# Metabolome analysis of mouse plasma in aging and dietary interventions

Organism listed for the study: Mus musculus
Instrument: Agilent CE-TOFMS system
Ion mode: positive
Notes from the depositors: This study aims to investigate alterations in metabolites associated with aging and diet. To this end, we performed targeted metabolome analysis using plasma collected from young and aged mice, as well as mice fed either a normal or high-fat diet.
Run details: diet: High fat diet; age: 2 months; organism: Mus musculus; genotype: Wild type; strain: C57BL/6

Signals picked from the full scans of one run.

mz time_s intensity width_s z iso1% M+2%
66.258 1514 7.5e3 10 - - -
107.069 1514 3.4e3 5 - - -
65.981 1515 9.1e3 8 - - -
162.995 1515 3.4e3 6 - - -
66.029 1516 9.0e3 17 - - -
413.323 1516 3.7e3 86 - - -
87.081 1516 2.7e3 62 - - -
66.921 1516 3.4e3 5 - - -
201.112 1516 2.4e3 14 - - -
65.874 1518 1.0e4 5 - - -
93.050 1518 3.7e3 9 - - -
67.313 1518 2.6e3 9 - - -
129.033 1518 1.2e4 25 - - -
66.230 1518 8.0e3 10 - - -
66.253 1520 7.4e3 4 - - -
68.067 1520 2.4e3 5 - - -
297.245 1520 2.6e3 25 - - -
84.077 1520 2.3e3 209 - - -
93.053 1521 3.6e3 9 - - -
67.025 1521 3.4e3 5 - - -
355.281 1522 6.4e3 91 - - -
107.072 1522 3.7e3 73 - - -
65.743 1523 1.3e4 6 - - -
487.358 1523 3.1e3 43 - - -
182.033 1523 3.1e3 33 - - -
162.995 1524 3.8e3 11 - - -
64.020 1524 2.6e3 26 - - -
68.022 1524 4.0e3 18 - - -
135.028 1524 3.6e3 20 - - -
83.149 1525 2.7e3 43 - - -
66.181 1526 1.3e4 10 - - -
68.075 1526 3.0e3 9 - - -
129.029 1526 1.1e4 5 - - -
67.285 1528 2.6e3 8 - - -
67.238 1530 2.7e3 5 - - -
64.016 1530 2.5e3 10 - - -
66.672 1532 4.2e3 6 - - -
385.291 1532 2.7e3 31 - - -
97.172 1533 3.6e3 15 - - -
165.014 1534 2.9e3 9 - - -
311.254 1534 4.9e3 53 - - -
162.990 1535 3.6e3 4 - - -
66.869 1536 3.7e3 7 - - -
116.996 1536 5.7e3 59 - - -
297.238 1536 2.6e3 14 - - -
151.094 1537 5.2e3 311 - - -
182.038 1537 2.9e3 14 - - -
66.230 1538 8.3e3 11 - - -
101.009 1538 2.7e3 20 - - -
55.037 1540 1.0e4 6 - - -
93.050 1541 3.8e3 19 - - -
297.245 1541 2.9e3 15 - - -
251.073 1541 2.9e3 140 - - -
67.380 1542 2.4e3 5 - - -
66.681 1542 4.2e3 5 - - -
66.817 1543 3.8e3 5 - - -
153.035 1544 7.7e3 246 - - -
64.984 1545 2.7e3 9 - - -
67.436 1545 2.3e3 5 - - -
487.365 1546 2.9e3 5 - - -
101.012 1546 2.7e3 7 - - -
83.149 1546 2.6e3 11 - - -
129.029 1547 1.1e4 9 - - -
51.106 1547 2.3e3 13 - - -
67.342 1548 2.6e3 5 - - -
66.794 1549 3.7e3 3 - - -
87.082 1549 2.5e3 83 - - -
67.408 1549 2.3e3 5 - - -
152.130 1550 3.2e3 1037 - - -
101.009 1550 2.8e3 11 - - -
83.149 1552 2.4e3 5 - - -
93.053 1552 3.5e3 9 - - -
165.014 1552 2.7e3 7 - - -
135.028 1554 3.9e3 31 - - -
101.012 1554 2.5e3 5 - - -
66.507 1557 5.3e3 6 - - -
66.954 1557 3.0e3 5 - - -
385.297 1557 2.4e3 8 - - -
66.728 1558 3.9e3 6 - - -
64.018 1558 2.6e3 19 - - -
67.228 1560 2.9e3 5 - - -
93.050 1560 3.7e3 21 - - -
182.037 1560 2.9e3 18 - - -
67.304 1560 2.6e3 5 - - -
67.213 1562 3.1e3 5 - - -
83.149 1562 2.5e3 4 - - -
117.009 1563 3.0e3 7 - - -
66.465 1564 5.4e3 9 - - -
116.986 1564 4.9e3 7 - - -
66.253 1564 7.3e3 5 - - -
68.017 1564 4.2e3 12 - - -
385.297 1566 2.3e3 10 - - -
135.028 1566 3.5e3 11 - - -
66.181 1567 1.2e4 5 - - -
66.624 1567 4.6e3 6 - - -
66.714 1567 4.1e3 5 - - -
64.980 1568 2.6e3 5 - - -
97.202 1568 2.4e3 6 - - -
66.493 1568 5.1e3 6 - - -
182.032 1568 3.1e3 7 - - -
385.290 1568 2.6e3 17 - - -
165.008 1569 3.0e3 39 - - -
66.742 1570 3.9e3 6 - - -
66.869 1570 3.5e3 9 - - -
84.962 1572 3.1e3 675 - - -
101.009 1572 2.5e3 25 - - -
66.207 1572 9.5e3 5 - - -
68.023 1572 4.2e3 8 - - -
64.905 1574 2.3e3 6 - - -
66.855 1576 3.6e3 4 - - -
66.983 1576 3.1e3 7 - - -
183.215 1576 2.3e3 15 - - -
182.038 1578 2.6e3 13 - - -
67.446 1578 2.4e3 3 - - -
107.069 1578 3.6e3 7 - - -
66.253 1579 7.7e3 11 - - -
66.385 1579 6.1e3 6 - - -
311.254 1579 4.9e3 24 - - -
68.016 1579 3.7e3 9 - - -
67.171 1579 3.4e3 5 - - -
93.050 1580 3.8e3 8 - - -
487.365 1580 3.0e3 30 - - -
66.160 1581 1.3e4 35 - - -
66.860 1581 3.6e3 4 - - -
385.297 1581 2.6e3 16 - - -
66.272 1582 7.6e3 7 - - -
355.280 1582 5.6e3 21 - - -
182.032 1582 2.9e3 5 - - -
66.196 1583 1.2e4 5 - - -
162.990 1583 4.0e3 19 - - -
251.079 1583 2.5e3 4 - - -
267.234 1583 2.4e3 57 - - -
68.023 1584 4.1e3 18 - - -
129.029 1585 1.1e4 5 - - -
65.972 1585 9.0e3 9 - - -
66.578 1585 4.7e3 9 - - -
67.180 1586 3.4e3 7 - - -
385.290 1586 2.4e3 9 - - -
201.112 1587 2.3e3 5 - - -
64.020 1588 2.8e3 34 - - -
101.009 1588 2.7e3 23 - - -
66.498 1588 5.5e3 6 - - -
182.032 1588 3.0e3 6 - - -
66.973 1588 3.0e3 5 - - -
487.358 1588 2.8e3 8 - - -
83.149 1590 2.6e3 22 - - -
67.190 1590 3.3e3 9 - - -
421.353 1590 2.5e3 130 1 30 -
129.033 1591 1.1e4 77 - - -
66.596 1591 4.6e3 7 - - -
297.245 1591 2.7e3 10 - - -
66.024 1592 8.7e3 5 - - -
66.908 1592 3.4e3 7 - - -
182.037 1593 2.6e3 3 - - -
67.162 1594 3.4e3 8 - - -
251.073 1594 2.7e3 22 - - -
93.053 1595 3.7e3 9 - - -
66.230 1596 8.2e3 11 - - -
66.474 1596 5.2e3 5 - - -
385.290 1596 2.4e3 10 - - -
55.037 1596 1.0e4 5 - - -
66.676 1596 4.2e3 7 - - -
107.072 1597 3.2e3 17 - - -
297.238 1598 2.8e3 7 - - -
66.549 1599 4.8e3 6 - - -
116.986 1599 4.7e3 6 - - -
201.111 1599 2.3e3 10 - - -
67.223 1600 2.9e3 4 - - -
68.023 1602 3.9e3 5 - - -
65.789 1602 1.3e4 5 - - -
116.996 1602 5.5e3 38 - - -
162.990 1602 4.1e3 5 - - -
66.709 1602 4.1e3 9 - - -
97.171 1603 6.6e3 146 - - -
487.365 1603 3.1e3 10 - - -
165.008 1603 2.7e3 18 - - -
83.149 1603 2.7e3 7 - - -
355.280 1604 5.6e3 13 - - -
66.747 1604 3.7e3 5 - - -
93.053 1604 3.7e3 7 - - -
182.038 1604 2.8e3 9 - - -
93.050 1604 3.6e3 17 - - -
385.290 1605 2.4e3 5 - - -
66.578 1606 4.6e3 5 - - -
67.171 1606 3.2e3 5 - - -
64.018 1607 2.8e3 20 - - -
107.069 1608 3.1e3 7 - - -
297.245 1609 2.3e3 9 - - -
66.733 1610 4.0e3 6 - - -
311.254 1612 4.2e3 5 - - -
66.160 1614 1.3e4 11 - - -
101.013 1615 2.6e3 5 - - -
93.053 1616 3.6e3 21 - - -
201.112 1616 2.5e3 10 - - -
311.254 1617 4.2e3 5 - - -
68.023 1617 3.8e3 11 - - -
182.038 1617 2.9e3 31 - - -
129.033 1618 1.1e4 59 - - -
65.699 1618 1.6e4 7 - - -
65.841 1618 1.1e4 7 - - -
65.986 1618 8.8e3 3 - - -
487.358 1619 2.8e3 15 - - -
64.021 1620 2.8e3 11 - - -
251.073 1621 2.7e3 43 - - -
66.024 1622 8.9e3 7 - - -
385.290 1622 2.4e3 8 1 29 -
66.160 1622 1.3e4 11 - - -
67.304 1622 2.6e3 6 - - -
66.719 1623 4.0e3 7 - - -
83.149 1623 2.6e3 9 - - -
65.780 1624 1.2e4 5 - - -
66.578 1625 4.6e3 3 - - -
68.019 1626 4.1e3 25 - - -
223.108 1627 2.3e3 7 - - -
66.898 1628 3.3e3 7 - - -
162.995 1629 4.1e3 18 - - -
67.441 1629 2.3e3 8 - - -
66.380 1630 6.0e3 6 - - -
66.978 1630 3.2e3 6 - - -
87.081 1630 2.5e3 23 - - -
68.997 1631 6.2e3 299 - - -
68.068 1631 2.7e3 10 - - -
267.228 1631 2.4e3 3 - - -
66.799 1632 3.7e3 6 - - -
64.923 1632 2.4e3 5 - - -
161.059 1633 4.8e3 567 - - -
66.691 1633 4.1e3 7 - - -
107.072 1633 3.8e3 34 - - -
66.206 1635 1.2e4 7 - - -
100.076 1636 2.9e3 592 - - -
65.939 1636 9.3e3 12 - - -
101.010 1636 2.7e3 51 - - -
66.028 1637 8.7e3 4 - - -
66.451 1639 5.5e3 6 - - -
66.484 1639 5.3e3 5 - - -
413.330 1639 3.4e3 11 - - -
182.032 1639 2.9e3 21 - - -
297.238 1640 2.5e3 7 - - -
67.322 1640 2.6e3 7 - - -
297.245 1640 2.5e3 30 - - -
116.996 1641 5.3e3 10 - - -
311.254 1641 4.3e3 10 - - -
162.995 1641 3.6e3 11 - - -
66.804 1642 3.5e3 8 - - -
101.012 1642 3.0e3 7 - - -
66.625 1642 4.4e3 13 - - -
93.050 1642 4.0e3 18 - - -
66.319 1646 6.8e3 8 - - -
165.008 1647 2.9e3 14 - - -
67.200 1648 3.0e3 9 - - -
64.019 1648 2.6e3 23 - - -
66.160 1648 1.3e4 5 - - -
182.038 1648 2.7e3 4 - - -
125.039 1649 2.8e3 51 - - -
385.290 1650 2.4e3 6 - - -
197.229 1650 2.3e3 82 - - -
66.766 1652 3.8e3 4 - - -
68.015 1652 3.7e3 5 - - -
87.081 1652 2.7e3 59 - - -
267.228 1652 2.3e3 5 - - -
66.408 1652 5.9e3 9 - - -
116.996 1654 5.3e3 9 - - -
135.028 1654 4.2e3 81 - - -
182.032 1654 3.3e3 24 - - -
66.992 1654 3.1e3 5 - - -
67.295 1654 2.6e3 5 - - -
134.997 1655 6.6e3 807 - - -
93.050 1656 3.6e3 7 - - -
66.917 1656 3.3e3 5 - - -
297.238 1656 2.8e3 10 - - -
183.210 1656 2.5e3 54 - - -
66.160 1657 1.2e4 4 - - -
251.073 1657 2.5e3 5 - - -
64.980 1657 2.5e3 7 - - -
65.780 1658 1.3e4 5 - - -
65.700 1658 1.6e4 5 - - -
162.990 1658 4.5e3 12 - - -
129.029 1659 1.0e4 7 - - -
66.512 1660 5.0e3 7 - - -
311.254 1660 4.7e3 27 - - -
68.018 1660 3.6e3 8 - - -
107.072 1660 4.0e3 32 - - -
65.968 1661 8.8e3 6 - - -
66.728 1661 3.9e3 4 - - -
66.181 1662 1.3e4 7 - - -
66.662 1664 4.3e3 7 - - -
55.037 1664 9.8e3 7 - - -
101.012 1664 2.8e3 5 - - -
66.917 1666 3.3e3 7 - - -
66.573 1666 4.6e3 5 - - -
66.385 1670 6.1e3 6 - - -
116.986 1670 4.3e3 12 - - -
201.117 1670 2.3e3 15 - - -
66.160 1670 1.3e4 11 - - -
67.418 1670 2.3e3 5 - - -
135.024 1674 3.4e3 7 - - -
129.033 1674 1.1e4 13 - - -
68.021 1674 4.0e3 28 - - -
67.238 1675 2.7e3 8 - - -
182.037 1676 2.8e3 5 - - -
107.069 1678 4.0e3 15 - - -
66.973 1678 3.2e3 11 - - -
66.408 1678 5.7e3 5 - - -
182.032 1678 2.9e3 5 - - -
129.029 1679 1.1e4 12 - - -
311.260 1679 4.6e3 14 - - -
67.138 1680 4.4e3 8 - - -
66.577 1680 4.6e3 6 - - -
66.160 1682 1.3e4 10 - - -
162.990 1682 3.2e3 9 - - -
65.724 1684 1.4e4 7 - - -
66.822 1684 3.6e3 5 - - -
297.238 1684 2.8e3 11 - - -
165.008 1684 2.7e3 11 - - -
65.940 1684 9.6e3 6 - - -
116.996 1685 5.0e3 17 - - -
162.995 1685 3.6e3 10 - - -
182.037 1685 3.0e3 9 - - -
65.996 1686 8.8e3 3 - - -
66.029 1687 8.4e3 9 - - -
67.016 1687 3.0e3 7 - - -
135.024 1688 3.7e3 7 - - -
64.022 1688 2.6e3 5 - - -
66.888 1688 3.4e3 6 - - -
385.291 1688 2.3e3 7 - - -
162.990 1689 4.0e3 11 - - -
65.836 1690 1.1e4 7 - - -
487.358 1691 2.9e3 67 - - -
66.945 1692 3.0e3 5 - - -
97.202 1692 2.4e3 9 - - -
68.022 1692 3.8e3 7 - - -
297.245 1692 2.5e3 7 - - -
97.171 1693 5.8e3 39 - - -
66.446 1693 5.5e3 5 - - -
267.228 1693 2.4e3 13 - - -
64.020 1694 2.7e3 3 - - -
385.297 1695 2.4e3 73 - - -
183.215 1696 2.5e3 8 - - -
66.160 1697 1.2e4 5 - - -
297.238 1697 2.8e3 7 - - -
487.358 1697 2.7e3 9 - - -
64.905 1698 2.4e3 4 - - -
65.743 1698 1.4e4 5 - - -
66.625 1698 4.3e3 7 - - -
129.033 1699 1.2e4 17 - - -
93.052 1699 3.9e3 60 - - -
66.253 1700 7.6e3 5 - - -
68.018 1700 4.0e3 11 - - -
66.028 1700 8.7e3 7 - - -
66.700 1702 4.3e3 3 - - -
162.995 1702 3.4e3 28 - - -
311.254 1703 4.7e3 27 - - -
165.009 1703 2.9e3 10 - - -
385.291 1703 2.5e3 8 - - -
66.160 1704 1.2e4 9 - - -
66.168 1704 1.2e4 7 - - -
66.907 1704 3.3e3 14 - - -
107.072 1706 3.4e3 31 - - -
183.215 1706 2.6e3 4 - - -
97.216 1706 2.3e3 6 - - -
101.009 1708 2.8e3 35 - - -
251.073 1708 2.7e3 49 - - -
182.037 1708 2.7e3 19 - - -
66.686 1708 4.2e3 5 - - -
162.990 1708 3.9e3 5 - - -
116.996 1710 4.9e3 15 - - -
65.939 1710 9.3e3 7 - - -
182.032 1710 3.0e3 11 - - -
65.790 1711 1.2e4 6 - - -
68.020 1714 4.3e3 18 - - -
125.039 1714 2.8e3 81 - - -
107.069 1714 3.6e3 9 - - -
66.160 1715 1.3e4 9 - - -
65.906 1715 1.0e4 5 - - -
65.762 1716 1.3e4 7 - - -
116.986 1716 4.3e3 8 - - -
66.408 1718 5.9e3 13 - - -
385.290 1718 2.6e3 19 - - -
67.399 1718 2.5e3 4 - - -
66.775 1719 3.8e3 11 - - -
66.512 1720 5.1e3 8 - - -
203.078 1720 3.0e3 303 1 21 -
65.710 1722 1.5e4 8 - - -
182.038 1722 2.7e3 9 - - -
93.050 1723 3.9e3 13 - - -
297.245 1723 2.7e3 95 - - -
64.980 1723 2.6e3 5 - - -
355.280 1724 6.1e3 183 - - -
165.008 1724 3.1e3 34 - - -
116.996 1724 5.6e3 11 - - -
64.018 1724 2.7e3 30 - - -
66.024 1725 8.3e3 6 - - -
66.160 1726 1.3e4 7 - - -
65.841 1727 1.1e4 4 - - -
107.069 1727 3.5e3 8 - - -
311.254 1728 4.7e3 27 - - -
93.053 1728 3.5e3 11 - - -
162.995 1729 4.0e3 7 - - -
87.080 1729 2.4e3 12 - - -
66.587 1732 4.7e3 5 - - -
